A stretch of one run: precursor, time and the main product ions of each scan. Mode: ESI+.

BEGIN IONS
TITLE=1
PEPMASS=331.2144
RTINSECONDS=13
331.2114 100
297.2249 32
313.2025 30
214.9163 29
222.9431 25
250.9370 23
329.1944 22
232.9268 22
256.9255 21
240.9547 20
END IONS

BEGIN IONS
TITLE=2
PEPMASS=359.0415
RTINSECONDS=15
269.0464 100
359.0397 43
199.9892 42
301.0370 41
257.0443 24
204.0202 17
186.9107 13
255.0342 13
132.0027 12
270.0484 12
END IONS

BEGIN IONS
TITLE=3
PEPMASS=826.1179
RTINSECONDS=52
622.0281 100
188.0697 28
623.0335 10
205.0959 9
189.0722 5
END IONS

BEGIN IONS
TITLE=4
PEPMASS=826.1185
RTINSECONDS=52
622.0283 100
188.0700 38
623.0338 14
205.0952 10
END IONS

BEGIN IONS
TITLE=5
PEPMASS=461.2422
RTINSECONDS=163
120.0798 100
445.2560 31
233.1635 25
217.0785 18
172.0687 13
314.1825 13
189.0881 12
175.1195 12
428.2261 11
158.0909 11
END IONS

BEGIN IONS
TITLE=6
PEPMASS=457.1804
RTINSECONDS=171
457.1803 100
442.2399 14
421.2062 10
370.2541 5
228.1384 4
197.1019 2
169.0820 2
443.2511 2
299.2184 2
353.2265 2
END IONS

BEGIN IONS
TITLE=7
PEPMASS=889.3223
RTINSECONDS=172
874.4258 100
849.3413 77
246.1549 55
849.8433 50
417.1243 45
875.4297 43
850.3432 30
187.0712 26
302.0993 22
561.2974 20
END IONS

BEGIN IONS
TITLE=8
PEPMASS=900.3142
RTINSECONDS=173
860.3316 100
860.8393 77
874.4212 35
861.3348 34
849.8455 33
849.3387 28
246.1558 27
875.4231 17
302.0971 16
861.8381 16
END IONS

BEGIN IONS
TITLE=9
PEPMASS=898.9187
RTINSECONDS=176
898.9181 100
217.0816 11
562.1981 8
661.3230 8
129.1021 7
244.1263 7
445.2527 7
346.1223 5
774.4014 5
231.0966 5
END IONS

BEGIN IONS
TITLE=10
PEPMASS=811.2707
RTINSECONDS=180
718.3250 100
205.0811 87
417.1239 53
187.0697 50
629.2766 50
383.1544 38
719.3297 35
314.1335 35
695.2166 33
401.1666 32
END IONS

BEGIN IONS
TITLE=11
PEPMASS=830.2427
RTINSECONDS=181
790.2655 100
790.7666 75
793.2738 50
205.0820 32
791.2673 32
187.0701 31
793.7735 21
782.2817 20
782.7872 17
824.2582 15
END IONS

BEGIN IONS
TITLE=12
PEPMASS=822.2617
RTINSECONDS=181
205.0808 100
718.3224 80
417.1186 60
187.0706 52
159.0734 44
782.2770 42
629.2717 37
719.3310 32
302.0955 31
314.1332 30
END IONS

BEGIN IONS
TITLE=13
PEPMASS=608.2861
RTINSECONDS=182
445.2538 100
243.0948 56
129.1017 51
574.2928 44
215.1012 43
175.1180 41
199.0711 37
217.0810 32
171.0749 32
244.1271 30
END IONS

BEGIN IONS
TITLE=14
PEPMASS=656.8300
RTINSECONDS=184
216.0966 100
324.1544 29
333.1922 28
559.2869 23
199.0694 21
181.0585 19
105.0659 17
242.1490 16
227.1005 15
329.1764 15
END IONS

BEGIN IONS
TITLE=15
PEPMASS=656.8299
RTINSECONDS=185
216.0981 100
324.1518 41
333.1899 40
105.0677 39
329.1786 29
242.1494 27
559.2801 24
154.0504 23
217.0963 20
199.0711 19
END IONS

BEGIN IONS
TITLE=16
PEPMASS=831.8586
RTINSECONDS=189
831.8566 100
217.0801 12
527.1981 9
129.0987 9
189.0854 9
318.1270 9
478.6973 8
300.1172 7
793.7879 7
272.1262 7
END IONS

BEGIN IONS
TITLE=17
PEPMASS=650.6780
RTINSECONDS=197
553.3039 100
182.0808 75
553.8048 67
239.1003 56
165.0525 37
136.0745 28
296.1250 27
193.0952 25
240.1359 25
440.1782 20
END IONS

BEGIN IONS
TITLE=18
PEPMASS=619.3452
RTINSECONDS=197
540.0047 100
407.1909 95
477.9885 38
242.1128 35
558.0159 30
475.9933 23
155.0817 23
455.9856 21
253.1180 20
393.9709 19
END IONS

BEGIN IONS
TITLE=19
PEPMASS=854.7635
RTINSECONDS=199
313.1852 100
157.1354 60
323.2081 48
412.2566 44
200.1382 43
185.1310 30
136.0739 26
226.1551 25
341.1414 23
376.2206 21
END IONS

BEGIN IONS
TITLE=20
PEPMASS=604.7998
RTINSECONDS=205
353.1820 100
197.1282 67
333.1927 63
324.1556 56
241.0822 46
227.1017 44
258.1071 41
559.2885 40
225.1209 40
101.0717 35
END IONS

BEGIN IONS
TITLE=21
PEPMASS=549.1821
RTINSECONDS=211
549.1844 100
513.2095 9
514.2106 3
253.1348 2
184.0696 2
515.2083 2
130.0648 2
434.1932 1
331.1645 1
262.1199 1
END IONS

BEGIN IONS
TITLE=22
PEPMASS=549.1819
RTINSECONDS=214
549.1824 100
215.1410 13
157.1006 10
513.1991 10
259.1259 8
198.0948 8
464.9956 7
486.9392 7
411.1524 7
290.1080 7
END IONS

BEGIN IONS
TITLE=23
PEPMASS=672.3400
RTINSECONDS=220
216.0963 100
306.1542 26
242.1464 23
329.1833 23
227.1007 22
105.0669 18
199.1060 17
631.3270 16
175.1191 16
199.0718 15
END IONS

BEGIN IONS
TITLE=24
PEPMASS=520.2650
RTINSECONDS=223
136.0746 100
241.1294 60
485.2842 44
372.1935 35
457.2877 33
355.1673 30
258.1554 25
119.0488 22
486.2849 19
373.1925 16
END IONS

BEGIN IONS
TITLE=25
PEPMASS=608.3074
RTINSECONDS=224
216.0969 100
159.0916 65
591.6327 55
324.1558 49
227.1024 49
592.3062 39
225.1224 33
129.0997 31
175.1171 30
371.1863 30
END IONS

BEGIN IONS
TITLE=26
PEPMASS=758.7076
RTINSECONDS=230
216.0970 100
324.1517 30
371.1908 26
188.1046 20
199.0723 20
554.2864 17
638.3228 15
694.3015 13
105.0659 13
395.2011 12
END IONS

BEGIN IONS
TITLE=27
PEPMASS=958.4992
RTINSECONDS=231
958.4985 100
300.1687 31
827.4063 27
697.2929 25
810.3781 20
272.1755 18
698.2953 17
530.2896 16
286.1134 16
714.3256 16
END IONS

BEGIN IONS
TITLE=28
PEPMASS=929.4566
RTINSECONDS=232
216.0958 100
657.3136 64
242.1492 49
929.4512 39
329.1798 26
329.1465 25
658.3207 23
638.3264 21
854.9250 21
457.2414 20
END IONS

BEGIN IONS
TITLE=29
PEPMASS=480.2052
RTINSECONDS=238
209.1160 100
135.0789 63
223.0782 13
173.0930 11
210.1198 9
373.1440 9
480.2085 7
175.1068 7
191.1168 7
157.0652 6
END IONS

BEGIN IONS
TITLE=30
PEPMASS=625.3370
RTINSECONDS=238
622.0284 100
623.0316 33
540.0057 14
477.9899 7
558.0162 5
541.0096 4
END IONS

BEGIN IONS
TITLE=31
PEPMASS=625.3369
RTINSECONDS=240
622.0294 100
623.0323 31
540.0056 13
477.9885 6
541.0090 4
558.0169 4
END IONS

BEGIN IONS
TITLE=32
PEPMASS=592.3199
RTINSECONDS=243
533.2500 100
409.2570 29
592.3158 28
534.2518 27
146.9842 15
184.0726 13
104.1069 7
410.2584 6
105.1107 6
184.1413 5
END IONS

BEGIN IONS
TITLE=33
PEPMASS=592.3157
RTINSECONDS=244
533.2438 100
409.2502 43
592.3153 31
184.0702 30
534.2540 22
104.1079 20
410.2631 8
516.2628 6
471.2025 6
489.2125 5
END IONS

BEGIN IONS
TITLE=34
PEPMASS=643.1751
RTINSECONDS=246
641.1780 100
643.1766 92
605.2108 10
607.1893 9
387.2010 6
240.1017 4
END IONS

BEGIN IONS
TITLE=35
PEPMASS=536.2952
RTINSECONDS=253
159.0903 100
199.1799 46
288.1366 35
316.1306 21
226.0816 18
160.0901 17
300.1657 17
170.0556 16
216.0985 16
183.1104 16
END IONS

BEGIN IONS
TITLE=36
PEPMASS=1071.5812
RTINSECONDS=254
1071.5859 100
940.4887 27
530.2881 27
159.0907 26
510.2319 18
828.3901 16
413.2519 15
810.3877 14
845.4276 14
923.4667 14
END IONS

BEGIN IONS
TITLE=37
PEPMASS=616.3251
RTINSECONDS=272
184.0713 100
104.1074 10
427.2613 8
196.1169 7
370.9316 7
323.1042 7
540.0148 7
442.3171 7
211.1105 6
374.1842 6
END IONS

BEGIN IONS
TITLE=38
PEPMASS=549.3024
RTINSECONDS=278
184.0724 100
534.3165 20
104.1071 20
225.1932 5
185.0759 4
END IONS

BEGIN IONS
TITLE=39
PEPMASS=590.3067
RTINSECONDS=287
184.0713 100
590.3077 13
185.0738 11
337.0970 7
522.2614 6
331.2196 6
576.3236 5
319.9437 5
431.2726 5
319.0360 5
END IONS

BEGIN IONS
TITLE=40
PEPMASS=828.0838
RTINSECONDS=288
258.1445 100
812.4166 37
120.0798 33
159.0745 30
426.2345 28
517.2606 22
240.1396 22
813.4216 21
554.3246 18
131.0796 17
END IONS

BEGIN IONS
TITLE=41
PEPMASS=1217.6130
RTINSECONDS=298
217.1174 100
864.4127 49
547.2807 42
1140.5531 41
373.2171 38
763.3499 33
460.2500 31
1141.5516 26
1212.5968 24
977.4880 24
END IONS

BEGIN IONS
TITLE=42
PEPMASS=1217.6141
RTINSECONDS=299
217.1157 100
864.4062 59
763.3628 47
1140.5511 42
547.2794 32
460.2508 29
1212.5883 26
676.3294 24
1211.5950 22
977.5097 21
END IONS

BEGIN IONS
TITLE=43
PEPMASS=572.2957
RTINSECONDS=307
513.2235 100
389.2286 22
514.2236 18
184.0721 14
104.1036 7
572.2897 7
469.1959 6
390.2311 5
END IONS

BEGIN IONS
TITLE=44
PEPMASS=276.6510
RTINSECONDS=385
184.0723 100
190.9615 45
125.0001 39
216.9758 26
104.1064 20
136.9325 17
86.0988 17
198.9693 15
162.9451 14
98.9840 14
END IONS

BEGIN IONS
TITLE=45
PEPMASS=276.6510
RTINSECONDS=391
184.0725 100
216.9774 54
190.9629 38
104.1061 31
162.9457 29
124.9984 21
180.9565 18
136.9327 16
149.0104 15
210.9665 14
END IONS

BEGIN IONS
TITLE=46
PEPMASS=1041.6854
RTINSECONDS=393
496.3374 100
546.3532 95
184.0718 40
547.3564 27
1041.6840 24
497.3405 22
104.1068 14
528.3430 5
478.3283 5
548.3607 4
END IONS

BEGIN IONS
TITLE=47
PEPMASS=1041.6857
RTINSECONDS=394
496.3384 100
546.3522 98
184.0718 82
518.3192 63
547.3568 30
104.1065 28
544.3367 24
1041.6835 24
459.2467 21
497.3416 19
END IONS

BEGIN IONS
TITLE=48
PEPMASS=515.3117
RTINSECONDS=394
459.2452 100
313.2709 27
104.1067 17
146.9821 16
460.2489 6
415.2272 5
478.3320 4
END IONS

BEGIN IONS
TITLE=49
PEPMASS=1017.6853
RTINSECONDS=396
184.0716 100
496.3388 60
522.3531 44
497.3430 18
1017.6819 15
523.3628 13
104.1065 8
478.3297 7
518.3184 5
544.3353 5
END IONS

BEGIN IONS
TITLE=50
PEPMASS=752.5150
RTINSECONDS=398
277.2140 100
233.1874 91
133.0853 70
184.0718 53
752.5157 42
177.1144 35
278.2222 27
165.0898 26
89.0605 21
321.2439 21
END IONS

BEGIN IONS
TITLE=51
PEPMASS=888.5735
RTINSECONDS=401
544.3361 100
485.2628 69
545.3396 26
104.1074 17
486.2650 16
546.3425 4
END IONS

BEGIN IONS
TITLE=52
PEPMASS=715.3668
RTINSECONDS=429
455.3365 100
184.0721 88
456.3399 29
194.1200 16
524.3682 15
487.2824 14
85.1024 11
341.2986 11
457.3483 10
267.2635 9
END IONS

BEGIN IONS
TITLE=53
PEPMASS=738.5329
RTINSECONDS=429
184.0737 100
480.2779 50
126.0217 43
337.2521 27
462.2655 22
355.2618 21
185.0772 18
104.1087 14
524.3726 12
338.2529 11
END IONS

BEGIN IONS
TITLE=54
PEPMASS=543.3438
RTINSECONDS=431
487.2779 100
104.1072 20
341.3043 18
146.9810 12
488.2806 7
506.3595 5
END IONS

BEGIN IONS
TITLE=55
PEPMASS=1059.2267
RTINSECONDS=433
524.3702 100
546.3527 68
525.3748 34
487.2792 29
547.3536 27
184.0725 27
104.1081 25
1047.7256 14
1048.7354 9
488.2836 6
END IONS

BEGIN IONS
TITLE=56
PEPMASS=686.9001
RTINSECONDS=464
184.0727 100
264.2680 62
204.0854 21
175.1174 15
186.0751 13
282.2769 12
138.0532 11
520.5084 11
265.2705 10
144.0649 10
END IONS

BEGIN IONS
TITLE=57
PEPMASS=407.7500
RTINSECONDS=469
184.0710 100
163.0151 88
335.1652 59
189.0024 58
334.1673 42
174.9906 40
125.0001 36
337.2034 30
319.1963 27
181.0279 27
END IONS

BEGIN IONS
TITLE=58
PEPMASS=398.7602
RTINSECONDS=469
337.2031 100
319.1917 36
184.0730 29
338.2068 29
331.2162 20
355.2148 17
163.0130 15
109.0642 14
124.9996 10
313.2043 8
END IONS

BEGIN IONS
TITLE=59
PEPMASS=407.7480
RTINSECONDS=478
163.0137 100
184.0716 82
124.9980 62
189.0049 51
335.1624 48
333.1471 40
181.0221 36
334.1655 30
140.9831 29
337.2005 29
END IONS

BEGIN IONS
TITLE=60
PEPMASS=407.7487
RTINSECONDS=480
163.0135 100
184.0720 93
335.1660 66
189.0045 50
334.1671 46
181.0244 43
124.9992 43
174.9872 43
333.1506 42
170.9943 37
END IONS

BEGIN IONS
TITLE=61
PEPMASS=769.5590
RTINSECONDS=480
184.0721 100
597.4822 10
721.4792 10
758.5688 9
146.9810 8
185.0764 6
575.5054 5
END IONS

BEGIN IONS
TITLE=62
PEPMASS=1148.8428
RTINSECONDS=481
184.0727 100
780.5491 49
758.5662 36
781.5515 27
721.4792 20
759.5739 20
722.4827 12
597.4822 10
146.9815 9
782.5597 7
END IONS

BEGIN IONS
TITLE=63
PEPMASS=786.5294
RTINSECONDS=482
184.0724 100
502.3275 72
478.3261 44
503.3303 17
575.5017 13
479.3305 12
496.2337 9
443.2583 8
576.5048 6
514.2407 6
END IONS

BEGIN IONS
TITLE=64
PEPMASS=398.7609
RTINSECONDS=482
337.2039 100
319.1957 32
338.2043 24
331.2157 21
163.0143 18
355.2111 16
320.1941 13
296.2984 12
356.2197 11
313.2028 10
END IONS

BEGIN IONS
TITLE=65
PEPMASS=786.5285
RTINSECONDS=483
184.0723 100
502.3283 69
478.3263 42
503.3307 17
575.5038 15
479.3312 9
363.9872 8
496.2289 7
576.5079 6
443.2559 5
END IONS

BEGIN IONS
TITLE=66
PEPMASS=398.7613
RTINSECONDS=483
337.2031 100
319.1943 38
163.0139 35
355.2140 30
184.0721 22
331.2133 18
338.2072 15
124.9991 12
320.1938 9
313.1976 8
END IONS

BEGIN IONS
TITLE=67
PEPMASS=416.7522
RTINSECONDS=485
184.0728 100
125.0005 68
163.0189 53
167.0325 45
174.9882 43
181.0247 42
189.0065 38
203.0188 34
185.0087 32
334.1619 28
END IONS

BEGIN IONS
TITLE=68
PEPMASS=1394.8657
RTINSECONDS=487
184.0720 100
758.5681 46
759.5714 24
780.5510 9
185.0730 6
END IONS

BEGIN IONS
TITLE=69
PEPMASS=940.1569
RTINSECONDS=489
502.3255 100
478.3305 64
184.0725 62
575.5078 41
503.3269 33
479.3324 27
576.5087 22
496.2309 15
780.5549 10
758.5645 9
END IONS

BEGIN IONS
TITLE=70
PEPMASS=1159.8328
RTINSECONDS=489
780.5481 100
781.5568 55
721.4728 38
597.4839 24
722.4783 18
146.9801 18
782.5536 10
575.4975 10
598.4833 10
478.3307 8
END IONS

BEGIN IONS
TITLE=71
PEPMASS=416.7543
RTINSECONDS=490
184.0719 100
163.0154 59
189.0048 37
170.9955 35
225.0400 35
185.0108 32
174.9881 30
124.9970 25
203.0197 23
140.9840 21
END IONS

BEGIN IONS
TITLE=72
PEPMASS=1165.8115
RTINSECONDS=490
502.3283 100
184.0726 95
478.3314 63
1165.8148 52
575.5077 36
503.3304 33
576.5097 28
758.5668 26
185.0768 24
198.0876 20
END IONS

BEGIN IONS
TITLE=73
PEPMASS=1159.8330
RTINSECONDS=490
780.5501 100
781.5528 44
721.4755 35
597.4861 26
184.0733 25
722.4771 16
146.9815 16
598.4975 13
502.3293 12
782.5522 12
END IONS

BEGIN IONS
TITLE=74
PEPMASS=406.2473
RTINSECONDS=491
184.0724 100
163.0132 82
189.0062 53
334.1694 50
124.9987 47
335.1648 46
174.9910 40
86.0986 32
185.0111 28
225.0433 28
END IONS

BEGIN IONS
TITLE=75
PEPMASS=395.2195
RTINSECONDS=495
174.9894 100
189.0064 89
177.0000 36
185.0112 30
173.0100 28
191.0030 27
170.9960 26
148.9611 24
181.0500 24
157.0157 21
END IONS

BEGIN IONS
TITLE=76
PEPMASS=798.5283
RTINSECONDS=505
184.0726 100
502.3287 54
478.3292 17
503.3307 12
520.2247 9
185.0754 8
575.5063 5
END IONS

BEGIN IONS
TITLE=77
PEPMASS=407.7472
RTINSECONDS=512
184.0707 100
163.0134 66
189.0033 62
174.9878 39
125.0023 31
199.0265 30
334.1678 27
181.0240 25
185.0092 24
190.9984 24
END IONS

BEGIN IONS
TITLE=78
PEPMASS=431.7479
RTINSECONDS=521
184.0729 100
163.0148 70
189.0045 30
419.2523 26
190.9998 24
140.9831 22
125.0003 22
153.9925 17
382.1671 16
142.9797 15
END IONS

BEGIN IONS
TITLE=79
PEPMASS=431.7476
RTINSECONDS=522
184.0724 100
163.0138 74
419.2556 46
189.0055 34
124.9998 27
140.9849 25
181.0213 20
167.0020 16
209.0123 16
170.9943 15
END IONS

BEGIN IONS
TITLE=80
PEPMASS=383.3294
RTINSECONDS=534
383.3262 100
107.0470 19
157.0956 9
81.0725 9
119.0984 8
172.1213 8
135.1560 8
182.1807 7
133.0656 7
265.0685 7
END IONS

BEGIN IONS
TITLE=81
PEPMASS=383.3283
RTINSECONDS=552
383.3282 100
107.0456 11
161.0928 10
171.1204 10
109.0985 9
157.1034 9
202.1210 9
145.1023 8
211.1489 7
147.1218 7
END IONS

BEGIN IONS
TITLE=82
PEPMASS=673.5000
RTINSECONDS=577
673.4990 100
391.2435 20
671.4776 14
335.2208 12
339.2872 11
389.2377 6
370.3568 6
369.3432 6
670.4712 5
361.2839 5
END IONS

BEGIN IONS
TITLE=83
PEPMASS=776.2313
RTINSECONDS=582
355.0697 100
299.0598 63
184.0717 60
359.0266 48
371.0983 35
356.0703 35
223.0634 30
285.0087 26
429.0907 23
357.0687 22
END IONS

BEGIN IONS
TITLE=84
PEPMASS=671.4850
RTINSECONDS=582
671.4855 100
333.1999 25
147.1149 7
669.4879 7
389.2283 5
97.0977 4
293.2132 4
133.1230 4
264.2628 4
669.5337 4
END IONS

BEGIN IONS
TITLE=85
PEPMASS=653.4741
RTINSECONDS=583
653.4727 100
317.2112 31
373.2377 11
318.2104 10
265.2719 6
651.4297 5
283.0826 5
337.2721 5
184.0733 4
311.2925 4
END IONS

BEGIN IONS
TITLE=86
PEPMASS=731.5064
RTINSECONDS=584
729.4932 100
731.5069 75
184.0715 69
627.4604 26
383.3264 24
629.4711 17
333.1978 16
367.3395 12
419.2733 9
628.4602 8
END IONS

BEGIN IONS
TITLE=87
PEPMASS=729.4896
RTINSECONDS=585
729.4919 100
184.0721 45
627.4614 35
473.2512 15
628.4622 12
262.2535 11
333.2028 9
383.3319 8
293.2101 6
727.5480 6
END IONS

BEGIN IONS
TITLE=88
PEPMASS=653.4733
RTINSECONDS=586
653.4730 100
317.2055 21
264.2684 15
318.2065 13
373.2298 9
285.0919 8
651.4160 6
265.2721 5
369.3647 5
651.4641 5
END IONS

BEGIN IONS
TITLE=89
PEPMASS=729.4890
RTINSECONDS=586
729.4906 100
627.4572 36
184.0724 33
383.3298 17
333.2017 11
473.2483 8
628.4656 7
264.2705 6
384.3358 4
605.4668 4
END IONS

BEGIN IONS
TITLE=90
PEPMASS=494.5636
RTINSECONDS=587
494.5638 100
184.0710 4
242.2734 3
270.2783 3
242.2459 2
240.2338 2
135.1172 2
268.2942 2
193.0806 2
491.2858 2
END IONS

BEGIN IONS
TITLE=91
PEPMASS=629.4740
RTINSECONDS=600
629.4743 100
317.2077 23
373.2333 15
318.2098 3
313.2713 3
355.0730 3
179.1442 2
252.2670 2
374.2379 2
277.2188 2
END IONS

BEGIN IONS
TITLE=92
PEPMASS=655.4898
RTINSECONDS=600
655.4875 100
317.2096 21
653.3848 12
318.2157 7
373.2356 7
339.2878 6
369.3533 6
370.3535 4
266.2744 3
285.0963 3
END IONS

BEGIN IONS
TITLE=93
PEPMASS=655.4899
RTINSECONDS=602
655.4911 100
317.2078 11
653.3833 9
373.2325 9
369.3495 5
318.2072 5
339.2897 4
97.1033 3
264.2682 3
265.2708 3
END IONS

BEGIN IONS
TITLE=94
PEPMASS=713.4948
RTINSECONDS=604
713.4949 100
611.4676 20
317.2063 16
383.3318 13
612.4666 11
457.2600 7
384.3330 6
369.3507 6
589.4809 4
135.1159 4
END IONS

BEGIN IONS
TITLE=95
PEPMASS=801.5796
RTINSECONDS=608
801.5867 100
184.0737 49
621.4841 45
745.4780 35
799.5646 26
622.4904 13
629.4786 10
335.2150 8
746.4928 7
146.9798 7
END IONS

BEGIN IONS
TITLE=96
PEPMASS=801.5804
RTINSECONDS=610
799.5660 100
621.4869 30
801.5754 29
146.9804 23
184.0717 21
745.4771 21
543.3295 14
629.4195 11
333.2025 11
489.3559 11
END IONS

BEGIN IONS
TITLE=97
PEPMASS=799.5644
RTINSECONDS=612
799.5697 100
184.0727 20
797.5433 18
333.1996 13
543.3335 12
369.3458 6
796.5286 6
431.2013 5
627.4496 4
629.4136 4
END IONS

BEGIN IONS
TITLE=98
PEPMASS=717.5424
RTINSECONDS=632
717.5414 100
383.3266 32
715.5237 32
335.2167 18
384.3324 11
615.4459 8
333.2042 7
367.3332 6
349.1996 3
355.2799 3
END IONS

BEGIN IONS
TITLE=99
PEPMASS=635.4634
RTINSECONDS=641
635.4634 100
267.1197 99
601.4246 42
233.0742 34
268.1268 22
369.3499 14
602.4215 13
217.0804 11
579.4458 9
619.6013 7
END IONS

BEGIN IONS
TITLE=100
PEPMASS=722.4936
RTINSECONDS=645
495.2645 100
551.3284 91
607.3873 77
552.3232 53
663.4539 33
608.3936 26
496.2743 23
439.2067 21
664.4523 14
685.4443 13
END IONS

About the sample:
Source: Mus musculus
Instrument: impact
This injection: material: caecum tissue; health: colorectal cancer; extract: methanol-water (1:1); method: C18 RP-UHPLC, Bruker Maxis Impact, positive ESI
Data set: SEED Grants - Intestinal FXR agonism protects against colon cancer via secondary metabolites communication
